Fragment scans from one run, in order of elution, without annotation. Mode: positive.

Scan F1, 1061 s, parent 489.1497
123.076  999
411.096  978
105.035  947
433.228  868
377.287  435
471.369  374
418.875  367
454.341  271
119.047  258
400.967  255
323.298  253
359.289  249
125.149  246
429.224  236
149.009  217
397.140  213
321.234  205
348.350  202
339.237  201
91.057  200
175.114  199
453.263  197

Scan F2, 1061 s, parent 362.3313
344.311  999
252.218  988
270.291  912
121.081  678
135.148  632
95.116  480
81.087  409
83.088  352
109.103  280
107.016  261
123.149  259
56.948  255
149.086  251
67.002  245
136.070  233
111.141  226
150.086  211
98.062  200
122.138  200
99.043  200
112.145  195
71.997  194

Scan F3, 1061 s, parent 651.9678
552.005  999
467.709  597
509.852  469
482.741  343
524.955  305
383.654  278
425.784  268
398.666  199
583.957  173
591.977  169
510.364  140
184.114  137
399.834  134
384.046  123
210.017  113
468.770  112
370.379  110
500.868  110
474.749  108
607.969  104
355.666  96
274.078  88

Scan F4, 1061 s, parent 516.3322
102.115  999
363.162  334
119.089  243
74.026  212
457.287  159
419.183  103
202.864  93
498.372  80
104.086  68
135.086  67
396.333  60
88.036  58
137.122  58
309.202  54
415.339  51
80.996  48
431.294  47
481.279  46
97.122  45
311.113  45
387.466  45
313.245  43

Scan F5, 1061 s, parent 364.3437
272.301  999
346.323  703
149.180  414
271.327  227
150.193  182
345.366  128
163.199  118

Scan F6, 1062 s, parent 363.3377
253.270  999
271.271  927
345.282  825
121.124  803
135.163  697
149.106  645
57.035  636
97.114  433
81.082  392
83.097  316
270.237  261
107.114  259
136.126  231
109.134  227
67.079  221
98.110  220
99.131  202
122.111  187
252.298  182
344.336  182
69.067  175
82.070  169

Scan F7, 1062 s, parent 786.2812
308.267  999
184.086  638
290.234  355
95.112  171
113.128  132
168.078  106
109.136  95
81.091  85
85.044  82
196.203  80
264.267  61
83.074  57
280.310  57
123.138  53
182.154  48
112.069  48
206.134  46
265.273  45
154.016  42
126.079  41
208.134  40
230.265  37

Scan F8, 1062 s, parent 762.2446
286.237  999
240.254  811
184.005  667
285.162  625
158.996  549
239.290  532
284.192  438
260.170  359
266.108  216
238.271  214
80.985  210
145.046  202
133.017  191
581.626  188
241.119  178
105.122  177
250.177  175
154.032  156
267.158  153
119.055  149
249.110  146
200.973  146

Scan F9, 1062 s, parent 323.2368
267.167  999
133.109  400
161.038  339
217.180  141
56.970  95
211.098  68
95.110  41
68.991  35
109.139  34
83.009  34
305.249  32
81.046  31
70.972  30
97.117  23
104.957  23
137.093  21
123.141  21
98.972  20

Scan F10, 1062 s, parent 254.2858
121.071  999
122.041  989
136.084  621
135.085  581
107.057  461
199.114  441
95.129  411
80.976  376
67.059  361
56.974  310
150.106  296
108.064  294
94.106  291
79.008  275
97.107  264
68.964  240
109.112  236
80.043  225
68.058  213
149.046  211
213.122  204
171.073  193

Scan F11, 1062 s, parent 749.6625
387.396  999
386.329  753
388.394  657
184.051  310
445.258  90
691.564  76
446.367  41
353.141  38
156.031  35
413.413  34
389.381  30
385.225  29
405.490  27
272.300  25
486.380  23
395.215  23
185.132  23
412.288  23
119.070  22
409.246  22
406.025  21

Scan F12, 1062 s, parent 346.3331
313.323  999
56.925  998
95.039  770
71.072  698
97.044  599
81.028  562
68.998  513
99.119  472
239.194  449
83.076  437
109.043  399
122.107  382
123.162  346
85.080  342
184.234  339
67.047  337
121.115  329
136.074  328
96.077  302
111.046  300
69.981  293
98.103  271

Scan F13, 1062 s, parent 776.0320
757.694  999
510.900  194
412.365  167
542.792  158
578.918  154
386.347  136
468.902  133
716.010  109
514.831  105
384.844  63
483.972  60
515.271  56
400.841  42
484.778  42
552.934  42
426.963  40
515.831  40
606.116  40
385.169  38
543.232  38
564.735  37
254.066  34

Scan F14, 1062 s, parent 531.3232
476.285  999
473.359  445
104.026  303
514.305  165
475.317  165
102.126  157
119.142  133
442.236  127
183.984  118
159.029  108
186.032  95
73.970  93
310.043  91
444.243  90
395.302  85
413.316  78
185.043  67
120.116  65
86.075  64
497.396  59
476.888  53
132.996  53

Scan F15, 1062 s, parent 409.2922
355.226  999
71.019  670
327.192  611
99.057  430
174.998  405
57.024  377
109.080  339
95.044  332
369.154  323
81.025  289
85.075  275
83.051  207
393.284  191
231.076  157
123.132  157
367.177  148
158.985  141
239.144  139
67.034  136
133.138  129
351.205  125
383.313  119

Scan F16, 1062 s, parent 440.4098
340.299  999
202.044  451
283.195  322
380.395  156
300.248  150
141.153  126
95.116  98
123.077  84
56.974  69
405.347  66
183.976  61
61.956  51
299.296  49
404.336  47
81.074  46
109.066  41
69.024  37
83.079  36
422.389  36
70.943  34
370.814  34
97.116  32

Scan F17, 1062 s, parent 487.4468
174.118  999
346.408  405
354.384  320
156.079  136
102.109  106
469.336  53
146.915  47
75.011  41
339.089  38
341.370  38
98.043  35
56.942  32
131.146  29
61.953  28
95.066  25
375.196  21

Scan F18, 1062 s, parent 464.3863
223.105  999
184.063  503
359.009  426
360.964  251
225.014  243
429.331  191
428.907  168
169.128  147
431.166  110
86.052  95
149.038  72
341.144  72
123.109  71
91.078  67
166.994  65
72.997  60
202.159  58
226.924  54
342.948  51
163.077  41
446.305  40
205.219  38

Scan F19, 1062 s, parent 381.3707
348.369  999
274.229  855
327.182  638
273.292  391
272.295  261
255.254  259
122.140  256
109.086  255
56.980  242
81.071  235
83.066  234
347.359  233
95.058  225
97.100  221
254.293  216
121.119  208
123.102  203
69.071  200
355.705  196
271.147  192
135.141  191
136.135  182

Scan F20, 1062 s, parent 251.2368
59.005  999
148.977  296
99.009  226
95.105  216
56.939  193
233.118  189
97.009  100
153.063  95
83.014  95
120.070  93
81.022  91
109.079  90
93.064  89
107.051  82
209.155  78
125.097  77
68.975  74
110.996  62
175.022  60
191.168  60
135.090  54
70.986  54

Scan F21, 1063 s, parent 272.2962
256.226  999
122.088  674
95.034  626
121.137  594
67.036  593
136.123  585
123.096  548
111.058  542
83.047  477
98.102  440
137.064  438
82.067  418
196.039  404
135.098  402
69.007  401
81.050  396
70.987  392
109.051  392
96.134  378
150.064  328
69.997  316
67.939  316

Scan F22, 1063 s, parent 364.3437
255.300  999
273.269  712
347.334  694
121.116  569
122.156  496
136.134  451
135.118  414
254.266  303
81.096  288
272.228  286
150.107  251
67.098  204
107.102  179
99.125  166
149.090  165
109.124  160
112.121  154
69.076  152
57.085  147
108.137  144
137.141  139
93.084  128

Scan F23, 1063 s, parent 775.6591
757.697  999
412.329  202
386.371  179
184.112  49
468.821  43
510.921  39
514.810  31
578.977  30
716.107  24
483.893  22
486.178  21

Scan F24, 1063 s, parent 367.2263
197.053  999
311.246  404
255.234  213
244.072  167
56.967  149
349.128  133
97.061  128
109.127  97
83.072  93
121.064  82
69.034  81
58.974  80
80.988  76
123.121  74
110.975  73
135.021  69
85.084  64
55.003  62
226.206  53
137.082  50
339.248  49
139.042  48

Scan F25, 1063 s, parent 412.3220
312.270  999
202.104  506
340.375  485
283.288  401
123.118  289
184.108  198
324.227  107
81.100  82
341.151  75
140.052  75
102.123  53
325.288  50
84.068  40
144.953  37
56.927  37
402.225  36
368.315  32
57.944  29
228.129  28
61.994  28
385.204  27
95.095  27

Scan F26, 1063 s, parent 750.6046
387.357  999
386.310  938
184.009  271
412.347  138
405.319  113
479.258  82
386.867  52
486.364  51
388.253  44
394.171  40
393.415  38

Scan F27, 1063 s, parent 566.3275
253.054  999
201.030  899
271.004  898
213.075  646
235.016  289
193.034  287
548.384  161
507.124  143
182.991  123
339.366  120
109.127  108
203.023  100
207.025  93
183.997  78
531.497  77
531.076  70
186.831  61
185.156  61
85.027  60
240.817  60
471.316  53
166.962  51

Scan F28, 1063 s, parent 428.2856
203.104  999
204.122  619
139.042  302
185.082  284
71.053  180
186.083  177
140.072  159
121.086  136
56.951  128
122.089  66
72.063  51
81.077  47
57.948  35
149.032  32
97.099  32
95.100  29
157.092  29
69.082  21
410.246  20

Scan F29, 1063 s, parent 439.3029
379.262  999
95.078  526
81.029  307
404.413  258
421.335  182
109.131  170
56.965  169
83.007  130
66.982  123
71.028  119
383.079  116
346.215  104
123.048  93
133.015  92
141.172  76
69.003  76
97.036  76
121.041  72
151.036  68
225.174  66
383.409  57
327.215  51

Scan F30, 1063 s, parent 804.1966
308.279  999
282.286  383
226.137  299
95.055  272
109.131  246
81.055  178
290.195  169
281.258  151
212.128  143
83.068  86
804.207  79
134.982  76
165.061  75
208.161  74
280.342  71
126.972  69
121.058  67
490.171  65
97.070  64
265.219  61
184.170  58
98.051  52

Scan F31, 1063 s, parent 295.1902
225.004  999
91.040  229
72.977  192
226.923  136
57.006  125
277.199  54
95.068  50
81.098  38
109.060  36
221.059  35
83.072  34
249.089  31
137.057  29
97.127  29
123.067  27
70.985  26
132.972  25
69.038  25
85.067  25
228.963  24
239.040  24
165.086  22

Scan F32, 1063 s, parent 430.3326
359.989  999
358.982  327
74.041  279
301.223  252
72.967  246
167.013  238
357.222  222
412.406  221
91.034  221
413.334  174
342.030  166
148.984  135
216.071  129
149.982  87
57.020  82
245.139  73
168.064  60
311.306  57
325.896  57
341.001  57
92.027  56
339.158  54

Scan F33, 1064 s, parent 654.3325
581.266  999
637.316  737
525.152  239
583.536  53
594.324  52
184.115  42
298.342  39
393.139  38
485.965  36
594.635  36
469.045  36
636.699  34
593.228  28
581.859  24
636.351  21

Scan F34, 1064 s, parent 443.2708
387.188  999
331.117  132
239.045  129
386.203  124
203.058  77
221.115  75
313.249  48
149.037  38
135.001  38
425.347  34
167.034  28
69.028  28
299.027  26
56.976  26
121.061  20

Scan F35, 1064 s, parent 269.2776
98.985  999
54.910  367
57.036  210
69.015  158
95.101  143
97.097  132
83.081  123
81.062  102
251.197  84
121.158  81
213.087  80
111.022  73
70.990  71
85.075  69
195.146  60
149.124  57
125.114  57
135.048  55
123.125  50
107.104  50
67.071  48
241.045  47

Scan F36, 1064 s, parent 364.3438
348.416  999
121.122  422
97.098  421
83.055  395
56.955  381
99.120  376
135.108  370
136.114  359
255.268  354
274.242  351
98.080  348
81.020  329
137.166  315
272.303  304
254.187  302
273.271  299
95.102  298
96.133  274
84.076  261
85.080  259
67.037  251
112.147  247

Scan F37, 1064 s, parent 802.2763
280.209  999
306.320  324
324.344  150
284.159  133
238.182  100
281.276  92
784.306  83
240.185  67
95.051  67
263.221  53
81.047  39
248.231  38
109.144  35
184.138  32
268.238  30
282.082  28
149.164  27
266.293  27
85.084  23
112.117  22
210.203  22
296.278  22

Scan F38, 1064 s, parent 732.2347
254.225  999
95.120  281
236.266  272
97.070  181
81.020  177
184.085  161
123.045  159
268.222  155
111.102  105
83.022  94
68.926  81
66.944  63
140.014  58
154.094  57
193.042  55
180.081  46
166.156  36
219.170  34
125.955  33
97.945  32
150.982  31
211.240  28

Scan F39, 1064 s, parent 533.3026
421.273  999
477.256  445
365.102  324
239.076  92
221.153  69
225.123  57
299.000  47
319.138  47
166.928  41
309.066  41
263.003  39
403.158  32
459.247  32
149.021  30
515.522  29
420.797  21

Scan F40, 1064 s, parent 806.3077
184.128  999
293.278  494
267.204  481
311.174  462
95.040  411
789.335  347
108.988  299
490.057  266
292.324  255
83.017  254
266.273  240
123.136  231
96.994  220
310.310  196
80.929  195
534.929  188
95.965  180
126.094  179
771.119  178
123.937  153
82.115  141
97.962  139

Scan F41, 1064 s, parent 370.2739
300.026  999
247.149  735
166.986  622
149.026  600
149.988  499
308.313  484
167.962  395
299.017  303
123.122  222
202.151  213
119.133  204
282.021  198
328.044  164
191.127  152
81.053  151
84.085  137
56.979  133
219.018  129
143.108  119
163.041  118
95.090  112
314.077  91

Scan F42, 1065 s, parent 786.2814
309.306  999
184.023  844
308.272  458
291.285  280
290.228  241
95.086  179
85.111  163
109.136  160
153.969  154
185.125  139
121.139  132
81.019  106
97.100  93
210.083  89
200.040  87
70.968  87
220.184  84
86.021  80
99.018  75
123.102  72
182.023  70
98.054  70

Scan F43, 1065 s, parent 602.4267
439.311  999
455.341  478
329.155  377
184.927  309
199.136  282
453.326  278
313.223  223
425.369  184
213.119  178
183.938  142
567.442  139
74.004  133
201.132  111
427.234  84
95.078  84
388.272  81
469.266  79
327.284  76
315.061  75
81.000  73
584.376  72
311.110  65

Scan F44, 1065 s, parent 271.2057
97.108  999
95.104  795
121.087  740
83.078  730
253.190  713
81.012  703
56.957  665
71.064  583
135.090  581
69.052  556
66.981  514
111.085  444
88.078  439
54.959  430
98.067  384
147.120  334
142.014  334
93.092  325
85.035  324
107.071  319
149.160  306
96.095  305

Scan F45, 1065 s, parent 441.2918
386.268  999
385.274  172
330.183  25

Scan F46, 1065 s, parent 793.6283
250.130  999
221.210  785
81.003  386
266.126  234
206.148  141
220.250  129
93.986  125
362.325  117
184.080  80
178.123  75
733.534  72
164.083  68
248.136  64
150.126  49
192.223  47
222.167  44
294.101  41
136.054  33
107.991  28
122.059  27
137.006  26
179.066  24

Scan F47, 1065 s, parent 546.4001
409.414  999
159.037  461
487.319  185
104.103  115
293.308  80
184.104  27
469.347  23

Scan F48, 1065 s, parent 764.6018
221.179  999
250.151  848
81.039  483
266.111  257
746.633  161
220.096  147
184.144  141
192.103  136
93.990  119
581.568  112
177.981  105
206.127  99
362.287  96
164.139  79
293.970  63
135.835  59
86.050  58
408.253  54
379.407  54
222.015  54
104.066  51
105.028  48

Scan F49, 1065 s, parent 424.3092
136.901  999
99.034  941
406.324  673
71.009  662
56.909  594
97.042  532
142.115  527
85.080  451
154.967  252
89.036  233
237.108  198
123.003  147
133.167  120
159.145  110
368.133  100
54.902  99
222.230  93
239.272  93
346.400  93
121.119  91
283.232  89
266.269  87

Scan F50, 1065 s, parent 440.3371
202.023  999
141.035  228
340.346  106
93.107  57
123.087  55
174.059  36
283.233  28
95.116  22

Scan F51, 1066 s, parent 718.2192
184.079  999
240.230  274
95.126  220
222.182  156
254.111  155
81.102  135
97.119  132
123.059  120
236.107  105
512.912  74
386.819  71
86.075  67
67.077  64
210.154  62
83.087  61
535.538  58
428.746  57
111.104  53
140.038  51
111.978  48
98.022  47
659.325  44

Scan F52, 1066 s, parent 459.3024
403.242  999
74.057  509
225.020  144
347.221  124
299.074  121
149.004  111
239.038  111
221.057  94
381.316  79
166.997  78
203.187  75
127.079  71
95.058  69
81.040  67
313.292  59
109.099  53
83.090  52
97.076  52
441.331  49
146.981  43
295.092  43
204.064  40

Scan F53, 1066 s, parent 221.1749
91.020  999
72.998  973
179.061  148
56.919  111
165.011  106
137.141  101
161.055  96
81.096  67
75.026  51
143.048  47
105.080  45
175.123  44
109.063  42
193.151  42
123.102  42
151.107  37
133.088  36
147.040  32
203.026  29
119.101  29
207.053  26
92.999  24

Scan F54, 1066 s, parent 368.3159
311.359  999
81.017  298
175.190  290
350.336  277
123.067  174
193.143  163
109.056  162
97.129  123
66.983  117
101.059  113
228.250  104
83.096  96
198.098  71
211.123  65
151.158  65
133.065  51
111.149  50
119.126  40
312.136  40
71.026  39
121.155  39
69.033  39

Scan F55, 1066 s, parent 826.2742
441.327  999
385.326  928
184.051  595
341.280  296
340.349  145
182.991  89
653.338  84
111.105  82
203.045  78
160.872  77
286.241  76
326.026  76
808.327  73
570.080  71
743.358  70
83.097  69
528.208  68
267.163  67
342.417  67
601.453  65
615.943  65
643.537  62

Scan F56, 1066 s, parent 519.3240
407.262  999
463.310  699
382.336  420
159.077  409
460.290  189
347.215  173
160.052  142
381.322  81
351.026  57
291.165  53
403.270  44
56.990  43
441.258  39
459.236  37
389.177  36
299.050  33
329.236  32
266.276  31
351.348  31
484.426  31
333.130  30
314.370  30

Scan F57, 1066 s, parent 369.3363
149.038  999
299.038  972
166.982  783
95.132  429
327.081  391
312.305  345
81.059  312
57.024  280
97.075  278
83.066  266
313.198  261
123.132  227
69.041  179
281.082  172
351.312  160
102.073  154
111.092  126
215.119  119
333.338  110
137.160  104
257.058  102
85.081  92

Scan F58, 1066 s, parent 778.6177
184.049  999
142.138  345
393.273  101
760.625  91
221.084  57
80.971  56
109.077  47
250.128  46
266.119  44
185.008  40
97.069  34
124.942  32
123.101  31
581.134  31
743.792  27
87.959  27
707.810  27
718.369  26
704.381  26
495.696  26
701.409  25
284.049  23

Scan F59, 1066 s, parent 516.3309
203.008  999
203.963  302
152.998  258
137.035  206
499.317  99
221.061  90
156.968  90
184.988  89
153.960  69
132.104  67
137.951  53
225.034  46
173.043  43
90.077  39
191.098  37
143.018  33
239.073  32
461.090  26
109.054  24

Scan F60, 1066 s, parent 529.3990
184.075  999
511.447  181
409.327  47
159.049  41
346.376  31
417.209  31
258.082  21

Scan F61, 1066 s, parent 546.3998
410.384  999
159.006  737
159.988  242
488.326  238
409.445  180
104.095  139
294.209  67
293.305  38
487.331  34
105.130  29
470.372  27
184.112  27

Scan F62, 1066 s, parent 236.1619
219.037  999
140.971  538
95.033  490
57.006  268
179.963  223
55.990  174
104.047  169
105.064  130
179.034  121
57.927  101
77.091  93
133.117  85
218.131  64
134.993  59
81.080  46
82.073  40
221.174  35
109.126  33
102.141  33
107.115  31
147.979  29
158.985  28

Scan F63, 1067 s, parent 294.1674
221.134  999
56.992  472
248.108  386
161.039  375
123.053  295
202.986  253
165.009  226
276.259  201
124.035  185
97.097  175
95.002  160
69.043  149
81.083  148
266.099  145
109.088  136
157.022  133
67.010  119
83.074  118
238.221  116
54.916  108
84.051  106
175.049  105

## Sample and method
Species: Homo sapiens
Acquired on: Orbitrap Eclipse
Run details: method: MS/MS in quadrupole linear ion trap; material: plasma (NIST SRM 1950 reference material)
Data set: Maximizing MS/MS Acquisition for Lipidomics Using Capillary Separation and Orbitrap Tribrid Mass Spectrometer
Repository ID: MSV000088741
